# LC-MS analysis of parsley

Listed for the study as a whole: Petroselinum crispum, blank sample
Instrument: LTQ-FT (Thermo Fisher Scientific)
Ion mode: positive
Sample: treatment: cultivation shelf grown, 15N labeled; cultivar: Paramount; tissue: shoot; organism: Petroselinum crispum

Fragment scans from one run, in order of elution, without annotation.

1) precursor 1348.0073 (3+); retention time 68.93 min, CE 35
m/e	629.1400	759.6644	922.1047	1016.0962	1083.7802	1141.0371	1176.3229	1226.7014	1227.9601	1248.3951	1324.1707	1329.6619	1383.3328	1432.6116	1435.0482	1490.0759	1594.6791	1624.1879	1633.4882	1817.9008
RA	89	212	295	324	211	491	198	149	141	141	99	233	999	282	268	422	198	380	832	127

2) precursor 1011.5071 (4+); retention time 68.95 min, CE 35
m/e	744.3787	898.2354	922.5057	967.2411	993.7896	996.8207	998.5057	1280.1370
RA	457	293	675	293	999	500	631	540

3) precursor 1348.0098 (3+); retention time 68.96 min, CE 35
m/e	591.1271	605.1741	710.5264	778.0847	887.0537	1059.1976	1278.9202	1282.9827	1555.8939	1575.2050	1624.7612	1632.4280	1684.6934	1775.8015
RA	500	377	501	833	457	376	932	634	418	873	998	337	501	999

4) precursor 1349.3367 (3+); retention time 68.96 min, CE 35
m/e	759.2609	1045.2006	1046.2509	1063.2876	1089.3927	1091.6536	1133.3184	1138.5266	1139.3878	1177.3361	1178.2452	1227.4651	1276.3705	1277.5322	1278.5007	1330.6879	1383.5315	1384.4476	1433.6068	1434.5089	1490.1082	1490.8169	1491.6042	1590.0377	1624.9753	1633.1602	1633.8651	1634.7126
RA	68	190	105	94	98	96	154	96	96	85	74	130	74	290	93	76	591	547	454	176	514	817	312	81	385	486	999	562

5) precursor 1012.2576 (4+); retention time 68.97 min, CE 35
m/e	362.8788	675.2466	831.3220	864.9142	951.6599	968.2828	990.1079	994.0190	994.8857	996.9041	1342.5721	1475.7565
RA	668	336	341	574	430	619	525	809	999	477	716	721

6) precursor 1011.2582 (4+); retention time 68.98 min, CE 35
m/e	623.1830	696.9454	714.9360	813.5621	814.8856	855.3810	892.1528	929.2944	939.5483	955.9829	962.5664	1382.4421
RA	393	565	392	609	520	351	652	651	347	444	999	739

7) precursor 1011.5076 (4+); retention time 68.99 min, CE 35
m/e	495.4592	724.8590	747.5084	773.7856	897.2021	936.4626	953.1752	981.2642
RA	500	725	613	999	778	944	668	834

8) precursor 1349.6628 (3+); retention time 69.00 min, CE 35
m/e	629.2551	777.2691	778.1001	1045.2662	1046.3938	1063.2032	1177.3427	1227.8370	1277.4454	1278.2572	1383.8850	1384.7906	1385.4873	1433.2662	1433.9835	1434.9117	1435.8306	1490.6110	1491.4656	1492.3365	1624.5914	1625.6638	1626.5858	1633.1278	1634.1464	1635.1259	1635.7909	1636.6603
RA	101	180	71	260	165	109	208	168	221	97	796	359	84	135	485	267	74	841	959	368	75	216	112	222	999	394	76	103

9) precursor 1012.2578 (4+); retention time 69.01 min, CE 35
m/e	363.2293	697.6191	800.6659	833.6719	885.6366	977.9600	979.4097	980.8408	984.9878	989.1476	1087.5027	1101.1486	1201.7177	1202.6736	1268.6936
RA	352	180	180	331	150	269	270	121	999	438	150	540	478	165	165

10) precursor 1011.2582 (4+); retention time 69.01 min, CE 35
m/e	348.1388	459.3228	922.0587	929.2833	969.9323	979.9966
RA	380	312	484	999	519	415

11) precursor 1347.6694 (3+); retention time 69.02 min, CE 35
m/e	1001.3002	1280.1321	1297.7584	1326.2471	1328.9099	1623.7985
RA	643	935	999	937	626	748

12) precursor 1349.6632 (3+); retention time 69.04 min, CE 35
m/e	777.1371	1044.6818	1045.3695	1046.2894	1063.1003	1090.1854	1139.1786	1177.5103	1178.3593	1227.9956	1277.6228	1278.8049	1383.4352	1384.2423	1385.0352	1433.6058	1434.4662	1435.4097	1489.8927	1490.9152	1491.9230	1624.4283	1625.5630	1626.4572	1633.3644	1634.3009	1635.2257	1766.0707
RA	102	115	147	68	86	85	146	93	73	97	195	63	345	371	181	307	316	51	82	999	416	101	163	55	198	888	213	63

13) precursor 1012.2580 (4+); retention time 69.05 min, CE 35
m/e	362.6040	737.6877	789.4502	901.3633	967.1469	994.1233	996.3090	1330.9235	1371.4131	1381.0800	1390.3002
RA	633	587	452	911	814	812	999	912	679	723	678

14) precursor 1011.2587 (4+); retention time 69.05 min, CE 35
m/e	641.6454	696.6429	812.2220	822.5087	849.3503	907.0134	937.4651	982.3821	1422.9662	1463.1710
RA	539	530	648	824	590	589	999	420	648	649

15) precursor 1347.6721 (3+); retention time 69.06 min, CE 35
m/e	1259.4469	1300.4366	1301.3677	1329.5615	1653.2498	1654.2042
RA	481	436	521	999	652	694

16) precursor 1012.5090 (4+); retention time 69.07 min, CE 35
m/e	485.5573	495.0901	570.7574	630.7076	777.6682	922.8204	988.0134	994.3911	1045.1299	1090.4846	1092.1796	1092.8998	1139.6302	1141.9694	1142.8694	1144.2031	1161.2727	1177.7327	1178.3873	1198.7207	1227.5624	1228.7260	1231.0977	1233.6398	1241.4683	1261.5916	1384.6498	1385.2648
RA	181	135	124	234	125	590	146	135	246	414	520	174	223	785	727	135	152	627	999	222	956	514	141	164	141	165	179	174

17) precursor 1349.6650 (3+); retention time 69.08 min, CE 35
m/e	777.1895	778.2107	1045.2493	1046.2703	1089.7024	1091.8694	1139.3613	1177.1837	1178.2864	1198.9647	1227.3125	1228.1943	1277.3550	1278.4955	1383.1599	1384.0963	1385.0856	1434.0638	1434.8845	1490.5334	1491.1705	1491.9349	1624.6594	1625.3715	1626.2235	1634.4830	1766.0795	1767.2239
RA	137	42	126	80	42	47	60	76	53	55	65	60	151	61	158	384	199	302	191	492	355	593	68	59	41	999	59	45

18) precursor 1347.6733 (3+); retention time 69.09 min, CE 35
m/e	930.5645	1488.2970
RA	999	761

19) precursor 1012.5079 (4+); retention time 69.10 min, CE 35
m/e	495.1624	786.3899	872.4078	923.0288	923.9045	931.6541	994.1488	996.4417	1086.6420	1089.7618	1090.5392	1091.5950	1092.4193	1093.2791	1138.8391	1139.7195	1142.1013	1142.8961	1177.9303	1178.5322	1179.7744	1198.9666	1227.7931	1228.9053	1277.5546	1278.5776	1384.0717	1384.9797
RA	111	144	109	334	124	126	202	113	136	500	389	789	533	327	129	207	368	283	643	591	156	246	999	652	169	126	365	116

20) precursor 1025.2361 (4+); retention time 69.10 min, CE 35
m/e	822.5049	868.0920	908.3021	908.9685	922.8329	957.8937	958.7705	959.7063	980.3607	990.6821	991.4794	995.7828	1008.3146	1009.3937	1090.2814	1091.4462	1092.3369	1141.1323	1141.7856	1142.6090	1226.5231	1227.4313	1228.3872	1277.5392	1383.5114	1384.5001	1410.3389	1411.3440
RA	220	322	288	182	303	354	540	175	215	273	416	460	301	629	193	999	323	214	592	175	174	695	520	234	775	497	256	245

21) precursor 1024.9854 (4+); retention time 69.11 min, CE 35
m/e	813.5369	822.5763	867.5375	868.2218	907.2948	908.4347	922.7140	957.9088	958.6799	979.5964	991.1017	995.0525	995.6553	999.7280	1008.9631	1011.2542	1090.9500	1091.8484	1140.9597	1141.7690	1198.4749	1226.4987	1227.4680	1228.2837	1356.8998	1383.4899	1384.2904	1410.5686
RA	169	178	196	172	204	509	260	478	538	221	414	343	322	186	435	198	421	710	396	270	210	184	999	265	378	530	321	409

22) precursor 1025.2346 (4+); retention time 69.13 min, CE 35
m/e	813.2715	822.3169	823.0918	867.6042	868.2361	908.4879	909.2883	922.6036	957.8704	958.6967	959.5081	990.6689	991.3489	995.5972	1009.0708	1009.9222	1090.5138	1091.1575	1091.8572	1092.9231	1141.0658	1141.6929	1142.5231	1226.9673	1227.9114	1383.0250	1383.9686	1410.9135
RA	254	247	206	211	262	390	204	254	225	511	289	290	376	503	437	217	202	284	999	237	244	449	239	422	921	355	823	257

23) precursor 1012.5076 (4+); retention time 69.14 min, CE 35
m/e	777.2151	778.1205	813.7194	872.8867	881.7830	922.0657	922.9974	931.6266	975.3335	996.2622	1084.5417	1085.6538	1090.1299	1091.4209	1092.2083	1093.4092	1139.3530	1140.9663	1142.1130	1177.7043	1178.3654	1198.7561	1227.0745	1227.9678	1228.8073	1278.3448	1384.0961	1385.1938
RA	352	65	78	140	76	115	432	146	66	104	100	109	999	521	872	229	263	117	383	467	746	113	633	512	276	92	242	156

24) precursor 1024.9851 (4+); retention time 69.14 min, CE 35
m/e	813.4417	821.7051	867.7280	907.6647	908.5746	922.6327	957.3481	958.4087	959.3337	979.4670	990.9285	995.5913	1008.6788	1009.3480	1090.9827	1091.7103	1140.9618	1141.7822	1198.9934	1219.8325	1226.8514	1227.6399	1228.4722	1382.7225	1383.6073	1384.3986	1410.4700	1411.1815
RA	264	269	282	286	543	312	242	680	364	260	522	549	218	289	756	763	345	609	213	242	584	662	277	238	999	291	265	191

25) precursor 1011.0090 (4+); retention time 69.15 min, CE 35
m/e	507.1890	596.7727	697.2191	836.1638	1002.7087
RA	999	353	606	673	601

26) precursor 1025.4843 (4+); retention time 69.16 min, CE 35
m/e	813.3055	822.2054	867.7808	907.8317	908.6923	922.9083	958.3734	959.2034	980.3684	986.8298	990.9009	991.7456	995.8223	1008.4404	1009.5629	1091.7689	1140.9565	1141.8712	1143.0256	1195.4904	1198.8279	1219.9950	1227.4656	1228.2847	1277.8398	1383.5988	1384.4594	1411.1478
RA	177	204	174	175	254	228	406	387	95	112	299	160	297	118	282	999	151	510	96	114	125	96	460	304	192	392	329	200

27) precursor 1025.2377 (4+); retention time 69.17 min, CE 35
m/e	813.4628	822.6898	851.5684	867.9325	899.1017	907.2183	908.0134	908.6780	958.4037	959.2681	990.9905	995.2788	995.9357	1005.1544	1008.4170	1009.2482	1014.0400	1090.9965	1091.8413	1140.9972	1141.8536	1195.5825	1226.6982	1227.5229	1228.4425	1383.1420	1384.0245	1411.6067
RA	230	333	207	429	227	232	308	473	673	384	455	333	359	188	253	378	247	559	999	329	573	262	208	718	568	332	898	196

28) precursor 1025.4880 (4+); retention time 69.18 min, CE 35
m/e	822.6128	851.5199	907.7910	908.6738	923.1401	958.3317	959.4010	965.6567	980.2896	990.9612	991.6169	995.5507	1008.8552	1009.9197	1014.0585	1091.4895	1092.2760	1117.7739	1140.9492	1141.5868	1142.3286	1219.3501	1226.9539	1227.8535	1383.5730	1384.2837	1384.9928	1411.0386
RA	247	215	195	457	224	658	555	220	250	451	201	524	300	373	196	706	630	194	331	358	442	199	193	999	626	361	189	200

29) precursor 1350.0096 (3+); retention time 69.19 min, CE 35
m/e	611.1143	701.3990	728.9277	749.1205	806.0620	944.3031	1084.2305	1089.8721	1106.6804	1140.3271	1180.7362	1229.7925	1298.0565	1331.8481	1433.6888	1435.2311	1436.2883	1491.0746	1492.4586	1552.3501	1576.6639	1625.4347	1626.4747	1633.8810	1635.1091	1635.9396	1637.1985
RA	132	150	427	176	206	294	280	368	191	264	250	323	221	132	368	191	191	206	997	223	118	162	440	235	999	161	371

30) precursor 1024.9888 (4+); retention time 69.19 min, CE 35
m/e	812.9862	821.6940	867.8734	907.8683	923.1333	942.5875	957.6964	958.5902	959.4773	990.9229	991.7458	995.3212	1008.3812	1009.3317	1091.0557	1091.7251	1092.3948	1140.9446	1141.6226	1195.5713	1226.5299	1227.1703	1227.8571	1277.7028	1382.7435	1383.5643	1384.3860	1410.6276
RA	224	217	531	234	185	190	211	999	178	485	170	823	250	235	577	461	328	253	518	227	200	409	599	232	257	782	323	360
